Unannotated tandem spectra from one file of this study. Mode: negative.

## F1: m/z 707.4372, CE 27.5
59.013 2
61.987 1
71.012 2
89.023 2
101.023 2
113.023 1
161.045 1
183.138 6
193.122 2
211.133 100
212.137 6
235.082 1
253.093 7
277.217 54
278.221 5
447.223 4

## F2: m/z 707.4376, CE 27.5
59.013 3
71.013 3
89.023 2
101.023 2
113.023 1
161.045 1
183.138 7
193.123 1
211.133 100
212.137 6
235.082 3
253.093 7
277.217 63
278.221 7
447.224 3

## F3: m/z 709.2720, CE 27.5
59.013 36
71.013 23
73.028 8
85.028 12
89.023 6
96.959 9
101.023 11
113.023 11
164.071 6
213.091 19
251.103 10
299.165 81
300.169 7
443.207 43
461.218 100
462.221 14
503.229 85
504.233 14

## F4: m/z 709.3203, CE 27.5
59.012 41
61.987 21
71.013 26
89.023 10
101.023 10
183.139 52
197.118 57
199.097 30
207.102 15
209.118 20
211.133 100
225.113 10
227.128 20
235.083 14
253.091 18
289.071 9
293.212 41
611.306 14

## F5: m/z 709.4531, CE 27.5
59.013 4
71.012 3
89.023 3
101.023 4
113.023 2
119.034 1
161.045 2
183.138 13
195.138 23
196.142 1
211.133 1
213.149 97
214.152 6
235.081 2
253.093 18
277.217 100
278.220 10
473.364 4

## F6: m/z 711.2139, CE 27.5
59.013 100
71.013 9
73.028 4
83.012 1
85.028 5
99.008 1
101.023 8
113.023 4
151.003 2
161.045 5
255.029 1
269.103 11
271.025 2
300.027 5
301.035 6
311.113 4
463.087 2
505.099 5

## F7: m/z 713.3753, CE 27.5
59.013 16
61.987 4
71.013 4
101.023 3
179.144 3
183.139 6
195.138 7
201.112 3
205.123 7
211.133 100
212.137 5
223.133 76
224.137 5
235.082 4
253.093 8
447.223 7
459.223 10
653.354 3

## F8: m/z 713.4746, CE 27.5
59.013 2
71.012 1
83.049 1
89.023 1
135.044 1
137.023 1
149.045 1
155.106 1
179.034 1
191.056 1
229.918 1
255.031 1
271.025 1
296.789 1
300.028 1
315.050 2
677.498 3
713.474 100

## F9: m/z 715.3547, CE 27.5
59.013 100
61.987 8
71.013 44
73.028 10
85.028 15
89.023 26
96.959 35
101.023 24
113.023 25
119.034 10
125.023 9
151.075 9
161.045 9
467.301 9
611.343 56
629.353 50
630.362 9
671.393 22

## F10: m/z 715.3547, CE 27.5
59.013 100
61.987 8
71.013 44
73.028 10
85.028 15
89.023 26
96.959 35
101.023 24
113.023 25
119.034 10
125.023 9
151.075 9
161.045 9
467.301 9
611.343 56
629.353 50
630.362 9
671.393 22

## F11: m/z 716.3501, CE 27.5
59.013 1
61.987 100

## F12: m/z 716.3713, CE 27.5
61.987 100

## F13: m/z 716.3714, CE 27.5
61.987 100

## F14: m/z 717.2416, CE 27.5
59.013 100
61.987 4
496.139 15
497.144 5
510.157 4
511.163 8
512.166 4
513.178 4
544.160 4
567.190 9
571.182 7
598.206 3
599.216 33
600.218 9
625.194 4
657.221 18
658.221 6
717.242 79

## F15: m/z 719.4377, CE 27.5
59.013 6
61.987 2
69.033 2
71.012 4
89.023 3
101.023 4
113.024 2
167.107 3
179.143 3
195.138 8
205.123 10
223.134 100
224.137 7
235.082 4
253.093 10
277.217 89
278.221 9
459.224 8

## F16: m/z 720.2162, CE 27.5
59.013 3
61.987 100
225.113 1
602.217 1

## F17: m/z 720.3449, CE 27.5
61.987 100

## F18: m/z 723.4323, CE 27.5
59.013 5
71.012 4
83.049 4
89.023 2
101.023 4
113.023 2
161.045 1
163.112 3
165.128 2
199.134 2
209.118 88
210.121 5
227.129 13
235.082 5
253.093 10
277.217 100
278.221 9
723.422 1

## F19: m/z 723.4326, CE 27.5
59.013 5
71.013 4
81.033 1
83.049 4
89.023 2
101.023 3
113.024 2
161.045 1
163.112 4
165.128 2
191.107 1
209.118 92
210.121 6
227.129 10
235.082 5
253.093 9
277.217 100
278.221 9

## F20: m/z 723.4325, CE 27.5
59.013 3
71.012 3
80.025 1
81.033 1
83.049 5
89.023 2
101.023 2
113.023 1
163.112 4
165.128 2
191.107 1
209.118 100
210.121 7
227.128 11
235.082 1
253.093 7
277.217 47
278.221 5

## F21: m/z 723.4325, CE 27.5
59.012 4
71.013 3
81.033 1
83.049 4
89.023 2
101.023 3
113.023 1
161.045 1
163.112 3
165.127 2
209.118 100
210.121 6
227.128 11
235.081 2
253.093 8
277.217 62
278.221 6

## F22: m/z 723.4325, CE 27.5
59.012 4
71.013 3
89.023 2
101.023 3
183.138 6
195.138 5
209.118 24
211.133 100
212.137 7
223.133 3
227.128 2
235.082 4
253.093 14
275.201 5
277.217 11
293.212 60
294.216 6
447.223 4

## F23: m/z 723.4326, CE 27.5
59.013 7
71.013 5
101.023 5
183.138 7
195.138 5
199.133 6
209.118 50
211.133 100
212.137 5
223.134 4
227.129 19
235.082 4
253.093 18
275.202 5
277.217 44
293.212 56
294.216 5
447.224 5

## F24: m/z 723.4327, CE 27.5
59.012 4
61.987 7
71.013 4
101.023 4
183.138 7
195.138 5
209.118 36
211.133 100
212.137 5
223.133 3
227.128 3
235.082 3
253.093 15
275.202 4
277.217 18
293.212 58
294.216 6
447.223 5

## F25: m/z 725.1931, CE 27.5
59.012 4
67.018 5
71.013 4
93.033 23
109.028 67
111.044 4
134.036 16
137.023 5
155.034 3
173.045 100
175.025 4
191.055 10
193.050 14
313.037 4
313.092 6
315.051 6
367.103 22
519.116 8

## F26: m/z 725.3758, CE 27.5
59.013 14
71.013 4
101.023 3
167.107 4
169.122 3
179.144 4
195.138 9
197.118 37
205.123 9
211.134 3
223.134 100
224.137 8
235.083 5
253.093 9
291.197 5
309.207 11
441.212 3
459.223 16

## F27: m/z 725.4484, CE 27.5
59.013 4
71.012 4
89.023 3
101.023 3
113.024 2
161.045 2
183.138 14
195.138 18
211.134 2
213.149 100
214.152 6
223.134 4
235.082 2
253.093 24
275.202 4
293.212 61
294.215 6
489.358 5

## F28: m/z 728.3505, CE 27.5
61.987 100

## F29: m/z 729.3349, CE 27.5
59.013 100
61.987 12
71.013 46
73.028 39
83.013 10
85.028 11
89.023 15
97.028 9
101.023 43
113.023 32
119.034 9
125.023 4
143.034 7
149.045 5
155.107 23
161.045 13
179.055 4
199.097 24

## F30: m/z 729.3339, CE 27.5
55.018 1
57.033 1
59.013 9
71.013 12
73.028 6
83.013 3
85.028 9
95.013 2
99.007 2
101.023 11
113.023 6
161.044 1
319.228 6
481.280 100
482.284 14
523.289 2

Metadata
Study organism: Dioscorea bulbifera
Instrument: Q Exactive
Data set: Reference metabolome of Dioscorea bulbifera, several tissues, redundant spectra removed
